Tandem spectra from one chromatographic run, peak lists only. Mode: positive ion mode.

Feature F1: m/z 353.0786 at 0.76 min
> 89.055 21
> 101.056 18
> 153.140 21
> 162.967 26
> 226.897 24
> 228.051 17
> 242.054 16
> 245.057 23
> 248.905 18
> 270.904 22
> 276.785 18
> 280.738 18
> 316.088 17
> 322.835 18
> 327.164 39
> 327.862 21
> 328.024 16
> 332.852 20
> 333.904 22
> 351.164 21
> 351.219 21
> 353.080 100

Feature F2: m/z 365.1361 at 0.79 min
> 137.010 6
> 138.946 6
> 181.086 5
> 185.077 6
> 188.070 11
> 189.071 5
> 199.070 6
> 205.100 6
> 218.223 9
> 223.086 5
> 233.083 7
> 268.956 5
> 287.061 6
> 298.966 5
> 303.105 11
> 311.166 5
> 315.116 5
> 340.136 5
> 340.730 5
> 349.129 5
> 351.063 5
> 365.137 100

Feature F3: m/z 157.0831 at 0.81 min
> 91.055 10
> 96.024 10
> 97.070 13
> 97.122 4
> 98.069 7
> 102.055 10
> 106.989 11
> 111.089 11
> 113.961 11
> 116.985 9
> 117.089 7
> 128.014 6
> 136.107 6
> 137.020 11
> 138.097 8
> 139.040 9
> 139.078 8
> 141.085 10
> 157.084 100

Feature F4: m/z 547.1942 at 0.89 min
> 105.031 2
> 179.000 3
> 189.074 3
> 197.972 2
> 205.093 5
> 232.179 3
> 233.079 11
> 233.125 3
> 234.080 3
> 283.027 2
> 288.038 3
> 319.059 3
> 336.859 3
> 337.105 100
> 338.108 18
> 339.114 3
> 340.113 3
> 365.130 4
> 377.093 3
> 378.851 3
> 389.033 3
> 526.996 3

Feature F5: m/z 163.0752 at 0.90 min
> 84.958 10
> 91.055 14
> 99.079 12
> 103.054 10
> 105.032 35
> 105.052 15
> 127.073 23
> 145.018 12
> 145.083 12
> 159.060 12
> 160.037 15
> 163.073 100

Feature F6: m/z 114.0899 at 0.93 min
> 96.084 6
> 97.064 14
> 114.090 100

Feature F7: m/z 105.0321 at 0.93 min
> 74.939 8
> 80.081 18
> 88.929 17
> 105.032 100

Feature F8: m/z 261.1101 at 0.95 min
> 113.056 41
> 133.097 35
> 137.024 36
> 140.113 41
> 152.987 38
> 160.983 37
> 165.098 43
> 175.017 36
> 189.123 60
> 205.095 36
> 207.098 47
> 207.139 40
> 208.138 34
> 210.877 42
> 213.056 44
> 215.069 35
> 225.151 49
> 235.077 47
> 240.056 54
> 243.129 62
> 245.134 40
> 261.111 100

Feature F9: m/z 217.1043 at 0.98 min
> 87.041 24
> 93.025 28
> 97.065 23
> 105.034 29
> 106.036 32
> 123.076 27
> 125.060 24
> 141.092 36
> 142.061 26
> 153.092 24
> 160.993 27
> 178.094 24
> 178.997 45
> 180.944 27
> 181.079 24
> 183.100 50
> 184.100 28
> 191.006 24
> 195.066 33
> 196.044 25
> 215.025 26
> 217.105 100

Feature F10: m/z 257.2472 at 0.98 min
> 85.098 24
> 101.061 32
> 103.076 28
> 105.033 26
> 123.114 26
> 133.083 21
> 139.108 21
> 163.075 65
> 167.083 20
> 177.122 20
> 197.008 20
> 203.109 21
> 212.039 20
> 213.041 27
> 230.081 22
> 235.013 22
> 237.114 24
> 239.093 22
> 239.126 20
> 239.150 62
> 242.080 23
> 257.247 100

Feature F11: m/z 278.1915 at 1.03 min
> 97.994 44
> 98.937 39
> 105.031 38
> 118.078 45
> 131.091 38
> 133.014 42
> 144.103 46
> 149.090 34
> 179.114 49
> 189.082 37
> 191.083 60
> 192.109 38
> 198.101 52
> 203.141 36
> 217.102 45
> 218.109 70
> 219.054 100
> 228.033 53
> 232.088 49
> 237.064 38
> 243.081 45
> 249.042 36

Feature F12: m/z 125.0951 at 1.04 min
> 97.010 82
> 97.102 95
> 106.940 89
> 107.078 69
> 125.095 100

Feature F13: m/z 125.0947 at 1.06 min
> 74.903 67
> 82.066 45
> 83.048 51
> 89.939 47
> 97.063 89
> 97.098 52
> 106.944 31
> 106.991 58
> 108.088 47
> 125.096 100

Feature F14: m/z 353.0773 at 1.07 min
> 105.031 50
> 114.090 37
> 121.104 46
> 151.097 41
> 168.107 43
> 172.076 41
> 173.155 41
> 183.095 100
> 195.099 47
> 196.058 60
> 205.092 49
> 213.024 53
> 229.033 44
> 239.121 40
> 261.064 46
> 283.022 38
> 285.060 45
> 319.126 40
> 325.192 44
> 334.302 49
> 351.220 43
> 351.267 45

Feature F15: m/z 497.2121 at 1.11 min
> 85.097 9
> 107.086 9
> 153.058 9
> 154.846 9
> 181.091 11
> 185.078 13
> 189.079 11
> 194.056 9
> 205.100 9
> 216.833 10
> 227.088 9
> 233.079 12
> 285.127 10
> 313.062 11
> 326.042 12
> 337.104 100
> 337.161 11
> 338.109 46
> 339.109 12
> 347.140 12
> 365.133 13
> 402.098 11

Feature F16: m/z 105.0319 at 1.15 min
> 79.012 59
> 79.930 5
> 87.967 5
> 105.032 100

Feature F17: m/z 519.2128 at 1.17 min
> 159.095 19
> 163.076 34
> 188.071 100
> 189.066 18
> 205.069 19
> 205.095 95
> 206.095 19
> 207.110 34
> 245.031 19
> 265.094 19
> 265.159 18
> 290.154 17
> 295.081 18
> 325.067 17
> 337.103 61
> 337.148 18
> 338.104 25
> 361.180 16
> 365.141 23
> 367.169 22
> 377.120 28
> 436.121 20

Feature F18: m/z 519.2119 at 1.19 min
> 145.079 15
> 146.058 12
> 156.983 14
> 159.876 12
> 174.072 11
> 188.071 100
> 199.093 13
> 205.098 34
> 206.094 11
> 215.063 11
> 232.136 12
> 233.073 12
> 279.147 13
> 292.121 11
> 309.010 13
> 309.139 11
> 337.104 34
> 338.111 18
> 340.158 11
> 365.138 18
> 426.108 17
> 451.489 14

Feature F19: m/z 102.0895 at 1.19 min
> 82.019 55
> 88.023 41
> 97.028 100
> 100.027 20
> 102.088 48

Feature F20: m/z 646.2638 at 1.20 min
> 105.028 12
> 149.058 100
> 150.062 20
> 163.058 14
> 183.098 11
> 219.031 12
> 250.029 12
> 274.800 11
> 283.023 14
> 314.770 11
> 315.125 32
> 315.289 12
> 316.125 10
> 316.982 10
> 332.150 37
> 333.154 10
> 337.105 82
> 338.100 10
> 365.146 14
> 488.219 9
> 602.123 9
> 612.297 11

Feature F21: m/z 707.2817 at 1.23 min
> 213.114 11
> 223.092 11
> 225.109 12
> 275.077 11
> 276.999 10
> 291.045 11
> 309.076 10
> 343.156 12
> 365.135 100
> 366.138 35
> 367.192 11
> 391.066 12
> 393.184 11
> 395.197 13
> 410.457 12
> 412.105 9
> 439.127 12
> 486.231 12
> 503.949 10
> 533.964 11
> 561.291 10
> 583.898 10

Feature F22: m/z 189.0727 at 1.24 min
> 92.034 24
> 102.091 22
> 115.073 20
> 118.067 34
> 125.094 38
> 125.984 15
> 131.082 30
> 132.101 25
> 142.092 27
> 144.086 25
> 146.058 100
> 147.063 22
> 153.058 20
> 153.119 19
> 154.053 16
> 160.074 16
> 170.056 19
> 171.065 20
> 171.095 19
> 172.105 16
> 174.080 21
> 189.069 31

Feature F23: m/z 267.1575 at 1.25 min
> 91.053 41
> 99.041 55
> 105.035 60
> 109.057 48
> 123.085 54
> 125.133 61
> 130.019 37
> 135.081 46
> 142.099 45
> 151.041 44
> 153.055 54
> 165.095 50
> 166.986 40
> 170.064 47
> 183.098 54
> 191.108 41
> 203.114 40
> 209.105 51
> 227.031 66
> 249.143 38
> 251.168 54
> 267.156 100

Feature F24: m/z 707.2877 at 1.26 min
> 171.064 12
> 173.058 15
> 185.075 10
> 211.004 13
> 241.067 10
> 259.089 11
> 267.114 10
> 337.105 20
> 342.048 11
> 345.029 13
> 347.285 13
> 365.133 100
> 366.144 19
> 389.080 10
> 394.198 10
> 402.162 11
> 487.134 13
> 517.181 12
> 531.106 13
> 570.322 14
> 580.124 14
> 600.563 14

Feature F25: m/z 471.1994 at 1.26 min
> 86.095 29
> 90.948 36
> 112.082 32
> 132.103 51
> 195.071 38
> 203.172 29
> 205.097 32
> 209.120 25
> 211.061 29
> 218.960 25
> 233.075 39
> 257.033 26
> 261.113 31
> 263.123 25
> 267.072 39
> 311.018 37
> 329.125 25
> 337.104 100
> 338.109 33
> 372.168 36
> 402.059 33
> 421.059 34

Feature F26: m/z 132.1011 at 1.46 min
> 86.095 63
> 87.096 11
> 96.041 10
> 97.026 12
> 107.045 10
> 113.963 27
> 114.082 3
> 132.101 100

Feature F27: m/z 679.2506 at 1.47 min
> 81.082 2
> 125.096 3
> 180.901 3
> 243.092 2
> 248.058 3
> 260.303 2
> 288.933 3
> 313.030 2
> 323.066 2
> 337.104 74
> 338.107 13
> 339.110 5
> 344.156 3
> 348.998 2
> 361.228 3
> 364.967 2
> 365.136 100
> 366.139 26
> 367.140 10
> 369.301 3
> 373.070 3
> 430.142 2

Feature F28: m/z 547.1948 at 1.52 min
> 149.063 3
> 150.065 4
> 184.100 4
> 186.082 4
> 231.168 4
> 233.079 13
> 233.113 3
> 234.078 3
> 235.081 4
> 257.068 5
> 267.056 4
> 273.063 3
> 278.052 4
> 311.706 4
> 336.877 4
> 337.023 5
> 337.106 100
> 338.108 25
> 339.114 13
> 341.148 4
> 373.996 3
> 408.056 5

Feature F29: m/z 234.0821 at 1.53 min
> 91.939 67
> 105.033 44
> 110.102 39
> 117.073 33
> 151.087 39
> 152.042 41
> 156.113 39
> 157.085 54
> 160.999 58
> 171.100 41
> 181.110 32
> 189.999 66
> 193.008 57
> 195.044 34
> 197.013 46
> 200.239 40
> 201.148 35
> 203.810 57
> 209.065 48
> 211.056 47
> 219.110 34
> 234.085 100

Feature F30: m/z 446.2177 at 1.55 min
> 132.100 100
> 156.983 39
> 191.065 31
> 197.009 29
> 210.055 30
> 213.983 31
> 223.104 44
> 233.076 89
> 234.083 28
> 235.100 30
> 245.078 39
> 246.124 33
> 263.027 29
> 264.011 28
> 265.140 28
> 268.084 42
> 288.909 29
> 289.068 30
> 295.122 37
> 347.059 35
> 365.127 42
> 381.181 29

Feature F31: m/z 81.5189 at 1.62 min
> 81.068 100

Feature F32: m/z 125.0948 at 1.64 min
> 84.957 100
> 99.002 100
> 105.071 85
> 106.140 43
> 108.042 97
> 113.963 60

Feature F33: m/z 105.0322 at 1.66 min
> 86.955 34
> 105.032 100

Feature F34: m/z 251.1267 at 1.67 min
> 93.997 18
> 95.913 16
> 105.032 65
> 107.086 90
> 135.074 71
> 137.064 63
> 137.094 100
> 146.974 59
> 173.097 63
> 176.979 54
> 191.072 37
> 193.088 52
> 197.014 69
> 198.006 71
> 198.927 65
> 203.058 55
> 224.927 59
> 224.951 72
> 232.063 70
> 233.076 33
> 233.210 43
> 235.132 52

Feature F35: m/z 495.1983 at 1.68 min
> 149.056 7
> 154.058 7
> 170.059 7
> 185.081 17
> 225.121 7
> 227.091 12
> 231.044 8
> 261.135 7
> 267.150 8
> 271.083 8
> 281.134 7
> 317.120 9
> 333.093 8
> 336.097 9
> 337.104 100
> 338.107 28
> 339.114 13
> 347.135 14
> 379.080 8
> 440.136 11
> 452.139 8
> 492.065 8

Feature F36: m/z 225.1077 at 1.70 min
> 99.047 28
> 101.062 37
> 106.070 31
> 107.086 33
> 110.069 28
> 111.043 28
> 111.970 29
> 121.100 42
> 123.079 27
> 127.109 31
> 130.071 43
> 139.110 33
> 150.106 34
> 160.968 35
> 183.111 35
> 191.110 33
> 191.141 35
> 207.026 31
> 207.141 32
> 208.138 28
> 209.203 30
> 225.111 100

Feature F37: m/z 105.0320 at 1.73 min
> 77.038 13
> 95.049 19
> 99.113 15
> 105.033 100

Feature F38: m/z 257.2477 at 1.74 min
> 89.060 48
> 103.078 35
> 105.032 62
> 106.045 42
> 107.086 36
> 110.058 36
> 123.045 40
> 123.122 47
> 131.107 38
> 139.143 36
> 163.076 61
> 175.078 47
> 177.103 35
> 199.146 46
> 203.143 40
> 206.089 35
> 215.063 34
> 220.210 34
> 235.047 38
> 239.146 95
> 241.110 43
> 257.249 100

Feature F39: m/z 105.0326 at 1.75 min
> 95.045 17
> 105.032 100

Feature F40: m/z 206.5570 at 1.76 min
> 105.037 62
> 105.057 66
> 116.895 60
> 118.097 53
> 123.041 53
> 123.078 55
> 125.098 66
> 143.108 78
> 147.065 55
> 149.093 63
> 152.083 47
> 158.974 40
> 160.993 100
> 165.113 56
> 179.024 60
> 182.045 39
> 187.098 51
> 188.072 57
> 189.123 55
> 197.017 70
> 199.244 41
> 204.068 62

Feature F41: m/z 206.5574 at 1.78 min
> 105.035 100
> 105.067 25
> 143.994 36
> 144.077 25
> 146.057 30
> 151.072 36
> 160.990 61
> 161.097 21
> 162.873 12
> 163.106 25
> 171.100 36
> 179.005 35
> 180.004 20
> 186.082 12
> 188.007 28
> 188.072 35
> 188.127 36
> 189.044 28
> 189.104 26
> 191.130 22
> 195.049 38

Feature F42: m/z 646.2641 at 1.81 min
> 132.985 22
> 137.096 16
> 149.059 78
> 150.060 32
> 282.121 16
> 283.157 16
> 305.132 19
> 314.040 14
> 315.124 98
> 316.126 41
> 317.123 16
> 332.148 21
> 333.200 18
> 335.070 14
> 335.110 16
> 337.106 100
> 349.054 16
> 371.107 16
> 403.000 16
> 407.051 17
> 445.234 15
> 459.196 15

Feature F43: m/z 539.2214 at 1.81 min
> 102.015 10
> 149.059 10
> 160.981 9
> 169.083 10
> 181.082 14
> 213.099 15
> 225.108 40
> 226.112 20
> 233.021 9
> 234.082 10
> 267.053 11
> 271.099 11
> 301.038 10
> 307.073 10
> 325.027 10
> 334.088 13
> 337.104 100
> 338.110 33
> 353.944 14
> 365.136 9
> 429.982 9
> 498.498 11

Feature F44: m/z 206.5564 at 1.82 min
> 87.029 23
> 93.065 14
> 97.067 34
> 105.033 29
> 106.033 22
> 109.064 36
> 118.065 28
> 120.078 24
> 123.079 61
> 143.108 40
> 143.996 32
> 147.050 33
> 149.129 33
> 166.862 15
> 170.087 37
> 171.092 32
> 179.996 23
> 187.070 40
> 187.094 50
> 188.071 100
> 190.139 33
> 204.051 31

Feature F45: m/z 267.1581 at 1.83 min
> 105.033 33
> 111.078 41
> 115.073 33
> 121.102 25
> 123.050 31
> 132.099 28
> 141.098 35
> 152.127 24
> 156.068 31
> 157.115 24
> 163.073 22
> 164.068 22
> 204.142 34
> 209.121 29
> 233.113 36
> 233.149 25
> 246.012 33
> 246.040 28
> 249.149 27
> 250.145 23
> 265.136 29
> 267.161 100

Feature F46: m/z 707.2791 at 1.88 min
> 216.988 8
> 223.930 8
> 257.077 11
> 263.017 8
> 285.056 8
> 289.944 9
> 296.951 8
> 305.987 10
> 313.083 8
> 317.024 8
> 337.097 12
> 365.136 100
> 366.141 19
> 368.122 9
> 387.172 14
> 389.091 8
> 439.156 9
> 467.234 11
> 472.145 8
> 488.222 8
> 517.967 9
> 611.214 8

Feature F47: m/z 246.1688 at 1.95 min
> 86.913 24
> 88.077 29
> 95.049 28
> 103.060 31
> 105.031 23
> 132.030 100
> 135.079 24
> 149.095 27
> 151.058 23
> 151.138 26
> 153.089 27
> 169.122 29
> 171.064 31
> 182.149 21
> 201.126 29
> 211.090 29
> 211.129 60
> 211.160 28
> 227.126 22
> 229.111 25
> 230.145 22
> 246.171 81

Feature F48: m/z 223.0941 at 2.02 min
> 83.048 15
> 111.078 6
> 125.062 19
> 143.065 12
> 151.075 14
> 156.943 9
> 159.080 15
> 161.097 13
> 163.109 4
> 172.113 12
> 188.072 14
> 201.061 19
> 202.074 19
> 204.088 17
> 205.090 20
> 207.098 12
> 211.070 21
> 215.130 18
> 223.095 100

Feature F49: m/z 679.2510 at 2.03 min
> 149.062 2
> 247.211 2
> 263.017 2
> 289.839 3
> 298.839 2
> 324.293 2
> 329.122 3
> 337.104 63
> 337.852 2
> 338.109 12
> 338.236 2
> 339.108 4
> 345.143 2
> 350.136 3
> 352.131 3
> 365.137 100
> 366.137 18
> 367.142 3
> 367.165 4
> 385.122 2
> 419.149 2
> 467.179 4

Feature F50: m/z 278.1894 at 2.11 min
> 91.058 21
> 107.054 20
> 111.078 23
> 121.069 23
> 123.116 22
> 131.050 21
> 139.049 21
> 152.873 22
> 161.097 22
> 165.129 22
> 169.044 23
> 189.003 26
> 191.083 45
> 199.003 21
> 218.117 39
> 221.077 29
> 225.146 22
> 231.017 21
> 233.131 31
> 242.142 23
> 261.115 23
> 278.190 100

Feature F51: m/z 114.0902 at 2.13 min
> 97.062 34
> 105.024 18
> 114.091 100

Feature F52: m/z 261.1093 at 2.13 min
> 94.065 21
> 105.075 20
> 120.082 20
> 127.071 17
> 127.107 18
> 139.143 20
> 145.081 21
> 149.022 21
> 150.099 24
> 152.081 21
> 167.111 18
> 178.206 23
> 181.056 19
> 183.111 20
> 189.134 18
> 206.063 18
> 215.086 21
> 227.091 19
> 235.047 17
> 242.084 18
> 243.131 19
> 261.110 100

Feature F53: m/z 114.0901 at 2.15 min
> 85.064 14
> 97.061 21
> 97.077 17
> 114.090 100

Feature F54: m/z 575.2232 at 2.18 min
> 127.046 13
> 149.063 12
> 168.030 12
> 185.081 22
> 191.014 13
> 197.128 12
> 199.087 12
> 245.065 12
> 255.121 15
> 261.110 39
> 262.098 15
> 263.162 12
> 311.148 13
> 326.071 12
> 337.105 100
> 338.108 28
> 350.143 13
> 365.136 100
> 366.142 46
> 394.142 17
> 564.281 15
> 564.776 14

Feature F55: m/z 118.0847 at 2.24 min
> 91.098 26
> 101.024 19
> 118.085 100

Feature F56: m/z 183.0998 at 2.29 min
> 77.969 23
> 95.084 26
> 97.970 39
> 113.058 34
> 119.089 24
> 123.050 28
> 125.060 30
> 130.998 27
> 135.079 31
> 141.953 42
> 152.972 31
> 153.059 47
> 154.062 53
> 156.063 25
> 156.108 30
> 159.967 36
> 164.075 26
> 165.054 24
> 165.087 45
> 166.089 32
> 181.051 27
> 183.098 100

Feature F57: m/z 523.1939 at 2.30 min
> 149.056 6
> 163.072 5
> 185.085 6
> 209.080 15
> 223.095 7
> 233.098 5
> 244.132 5
> 251.125 5
> 280.114 5
> 281.100 9
> 301.183 7
> 324.081 5
> 337.105 100
> 337.153 8
> 338.109 19
> 339.118 7
> 365.130 5
> 366.122 6
> 385.204 5
> 431.137 6
> 433.128 5
> 444.035 5

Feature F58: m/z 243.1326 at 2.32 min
> 83.048 43
> 85.064 44
> 99.041 43
> 100.047 32
> 103.050 47
> 109.061 69
> 109.103 38
> 125.088 38
> 128.958 36
> 132.101 71
> 151.111 49
> 156.065 45
> 156.093 43
> 162.135 41
> 166.157 33
> 179.109 44
> 183.063 35
> 197.128 84
> 198.130 83
> 227.130 34
> 241.104 36
> 243.136 100

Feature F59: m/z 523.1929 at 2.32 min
> 167.070 9
> 195.097 9
> 208.146 7
> 209.081 21
> 217.085 7
> 228.053 7
> 241.153 6
> 246.090 6
> 256.988 7
> 264.111 7
> 265.045 7
> 267.121 9
> 269.119 9
> 281.097 6
> 282.889 7
> 289.066 12
> 337.104 100
> 338.108 40
> 397.084 7
> 433.107 10
> 513.583 9
> 521.252 6

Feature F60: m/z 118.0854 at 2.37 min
> 115.934 25
> 118.086 100

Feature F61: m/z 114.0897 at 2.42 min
> 83.773 2
> 85.742 19
> 111.303 14
> 111.989 20
> 114.090 100

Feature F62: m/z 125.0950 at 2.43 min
> 81.949 27
> 84.970 23
> 91.053 30
> 95.047 17
> 97.102 25
> 104.061 21
> 107.084 66
> 122.016 22
> 125.095 100

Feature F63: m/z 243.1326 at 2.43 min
> 101.060 30
> 119.085 54
> 123.085 41
> 125.060 31
> 125.096 36
> 132.099 74
> 139.037 30
> 143.108 100
> 149.094 47
> 161.134 54
> 165.090 32
> 165.124 53
> 166.101 46
> 169.112 39
> 181.067 30
> 206.155 30
> 207.137 90
> 208.138 30
> 225.071 58
> 226.148 29
> 226.187 34
> 227.128 51

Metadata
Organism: Homo sapiens
Mass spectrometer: maXis
Preparation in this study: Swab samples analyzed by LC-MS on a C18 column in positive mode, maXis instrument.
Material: skin swab, foot
Method: C18 column, positive mode, maXis
Dataset: Surferbiome London
Keywords: surferbiome, american gut
Repository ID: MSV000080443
